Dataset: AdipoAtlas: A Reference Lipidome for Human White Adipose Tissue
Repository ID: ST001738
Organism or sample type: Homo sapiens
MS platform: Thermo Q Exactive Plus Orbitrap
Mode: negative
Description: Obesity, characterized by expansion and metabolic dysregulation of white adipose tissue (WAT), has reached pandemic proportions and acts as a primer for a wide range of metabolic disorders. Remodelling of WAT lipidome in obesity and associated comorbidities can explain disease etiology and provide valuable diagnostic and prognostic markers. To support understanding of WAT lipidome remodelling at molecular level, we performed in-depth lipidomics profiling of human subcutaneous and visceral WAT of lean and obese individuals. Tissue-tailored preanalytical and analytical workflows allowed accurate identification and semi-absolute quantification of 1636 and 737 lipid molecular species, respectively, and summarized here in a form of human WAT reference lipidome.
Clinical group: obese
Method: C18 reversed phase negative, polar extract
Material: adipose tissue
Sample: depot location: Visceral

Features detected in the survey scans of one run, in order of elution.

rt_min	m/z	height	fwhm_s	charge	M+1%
27.53	524.850	1.3e5	4	-	-
27.53	592.838	9.9e4	3	-	-
27.53	774.809	9.2e4	3	-	-
27.53	498.847	8.8e4	4	-	-
27.53	690.844	7.2e4	3	-	-
27.53	166.924	6.8e4	18	-	-
27.53	780.766	6.3e4	3	-	-
27.53	842.796	5.9e4	3	-	-
27.53	430.867	5.8e4	4	-	-
27.53	722.795	5.5e4	3	-	-
27.53	167.837	5.5e4	4	-	-
27.53	512.869	4.8e4	3	-	-
27.53	752.814	4.5e4	4	-	-
27.53	286.970	4.4e4	4	-	-
27.53	259.933	3.9e4	12	-	-
27.54	236.759	7.1e5	5	-	-
27.54	638.834	4.8e5	5	1	14
27.54	272.959	3.9e5	4	1	21
27.54	248.900	3.1e5	15	-	-
27.54	486.882	3.1e5	6	1	18
27.54	164.927	2.4e5	8	-	-
27.54	554.869	2.3e5	4	1	20
27.54	706.822	2.2e5	3	-	-
27.54	514.833	2.0e5	4	-	-
27.54	238.757	1.4e5	4	-	-
27.54	712.778	1.2e5	4	-	-
27.54	586.821	1.1e5	6	-	-
27.54	654.808	1.0e5	5	-	-
27.54	430.860	9.3e4	4	-	-
27.54	836.779	7.9e4	4	-	-
27.54	560.827	7.0e4	5	-	-
27.54	842.735	6.9e4	4	-	-
27.54	444.882	6.9e4	6	-	-
27.54	305.926	6.1e4	7	-	-
27.54	246.936	5.8e4	6	-	-
27.54	294.892	4.9e4	5	-	-
27.54	334.893	4.8e4	6	-	-
27.54	174.950	4.7e4	12	-	-
27.54	650.747	4.3e4	3	-	-
27.54	221.800	4.2e4	8	-	-
